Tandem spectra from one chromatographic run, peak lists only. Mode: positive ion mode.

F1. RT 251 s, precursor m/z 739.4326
739.438 100
427.168 44
325.128 72
237.074 74
221.141 45
193.055 59
177.113 64
149.025 38
133.086 52
131.072 43

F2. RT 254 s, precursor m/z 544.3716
544.372 38
309.188 34
237.076 88
193.049 100
177.119 41
175.101 34
133.086 64
131.069 39
102.069 33
89.060 68

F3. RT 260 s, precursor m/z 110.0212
110.022 97
99.015 100
88.005 10
87.004 53

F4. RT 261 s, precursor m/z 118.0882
118.126 15
118.086 100

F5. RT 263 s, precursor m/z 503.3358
484.350 67
483.349 64
474.269 43
459.348 45
386.204 43
245.010 46
159.116 46
154.068 44
133.084 100
117.093 43

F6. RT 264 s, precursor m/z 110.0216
110.020 100
99.015 29
96.012 34
91.103 14
77.999 5

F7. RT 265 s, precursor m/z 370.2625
352.220 29
335.220 31
315.197 51
305.208 50
289.215 100
287.199 39
272.219 34
271.202 39
237.156 29
135.141 26

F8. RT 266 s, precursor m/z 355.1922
355.192 100
337.206 40
336.233 28
335.218 28
321.204 29
317.178 24
293.261 24
289.216 29
263.198 21
103.078 23

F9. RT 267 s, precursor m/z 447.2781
430.266 80
429.265 100
411.262 78
376.237 42
293.014 40
254.206 71
238.221 58
189.128 39
175.144 39
153.134 42

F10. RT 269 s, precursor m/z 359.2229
359.224 63
357.214 100
341.206 55
301.237 33
276.197 44
259.206 51
254.216 54
205.139 45
145.103 38
129.056 49

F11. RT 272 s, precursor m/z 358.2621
340.199 18
323.216 46
306.255 21
306.215 24
305.208 100
240.228 32
215.192 19
209.119 18
109.101 21
101.099 21

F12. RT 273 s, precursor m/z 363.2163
363.214 100
361.272 10
361.195 9
315.226 10
311.159 11
287.248 9
197.138 7
189.114 9
157.097 9
85.027 10

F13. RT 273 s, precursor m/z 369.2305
367.262 27
353.231 20
335.221 100
307.211 21
305.211 18
303.197 63
287.202 57
286.189 17
269.190 20
260.215 17

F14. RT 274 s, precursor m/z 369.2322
350.213 42
335.220 39
315.194 52
289.213 47
287.191 100
286.187 37
285.185 60
271.202 52
135.119 36
133.103 38

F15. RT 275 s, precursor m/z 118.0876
118.087 100
95.599 3
87.513 21

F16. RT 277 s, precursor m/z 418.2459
418.245 100
408.100 20
383.194 20
363.150 27
311.200 20
269.185 20
237.077 21
212.154 19
191.034 27
89.062 25

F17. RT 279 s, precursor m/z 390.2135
388.244 54
374.200 32
373.184 100
367.162 33
307.235 41
287.195 38
206.050 48
173.076 40
129.052 38
97.063 32

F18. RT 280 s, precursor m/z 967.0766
965.506 12
953.950 14
923.012 46
922.084 10
922.020 100
901.187 12
193.052 12
175.096 11
174.113 13
122.065 10

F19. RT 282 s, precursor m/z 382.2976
382.294 100
346.270 18
319.230 20
317.210 27
313.183 20
311.209 14
299.198 20
261.180 15
217.120 15
200.151 16

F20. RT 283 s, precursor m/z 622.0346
622.027 100
540.015 5
394.182 4
289.945 5
269.934 4
193.054 5
177.113 8
155.101 5
133.086 14
117.092 5

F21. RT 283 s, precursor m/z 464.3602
448.332 93
417.292 100
407.153 71
387.171 71
365.246 55
326.145 58
290.204 58
288.245 66
177.109 56
115.076 56

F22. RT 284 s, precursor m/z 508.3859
508.382 100
506.284 6
501.223 6
429.107 6
340.204 9
243.201 6
184.074 8
151.092 6
138.097 7
133.085 7

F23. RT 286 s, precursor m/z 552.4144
552.411 100
538.487 8
429.119 8
338.216 8
206.061 7
199.112 6
177.116 6
147.106 7
133.088 10
89.059 12

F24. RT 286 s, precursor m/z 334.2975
334.296 100
317.211 9
315.199 5
289.218 7
279.233 11
271.204 7
269.191 5
243.246 4
242.245 18
149.096 8

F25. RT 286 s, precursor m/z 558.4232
558.424 90
556.416 28
556.334 29
542.404 52
541.390 100
177.113 46
133.087 47
102.069 28
89.060 50
87.064 48

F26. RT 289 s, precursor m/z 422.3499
422.349 100
420.355 4
419.787 4
379.221 5
355.177 5
336.192 4
330.301 9
286.272 11
256.214 6
106.050 7

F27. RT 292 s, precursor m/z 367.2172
325.117 49
307.301 36
304.204 40
303.189 59
287.205 42
285.189 100
241.195 36
215.123 33
123.081 42
121.100 35

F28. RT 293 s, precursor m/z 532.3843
532.380 100
530.345 32
380.661 32
364.188 98
327.201 41
292.097 35
243.119 45
193.055 36
184.045 37
133.084 47

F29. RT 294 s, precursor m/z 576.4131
576.406 75
409.223 25
408.218 100
331.169 22
237.074 35
206.054 34
193.053 26
177.116 28
133.088 38
89.064 22

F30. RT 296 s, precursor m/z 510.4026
510.400 100
466.372 9
368.660 10
342.189 9
334.242 8
242.248 7
226.253 11
191.125 10
167.119 7
103.075 9

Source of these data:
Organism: Homo sapiens
MS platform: maXis
Study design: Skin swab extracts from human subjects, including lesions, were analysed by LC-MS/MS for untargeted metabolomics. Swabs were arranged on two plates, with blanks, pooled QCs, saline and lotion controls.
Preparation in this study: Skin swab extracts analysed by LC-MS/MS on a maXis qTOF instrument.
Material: skin swab extract
Study: skin swabs
Accession: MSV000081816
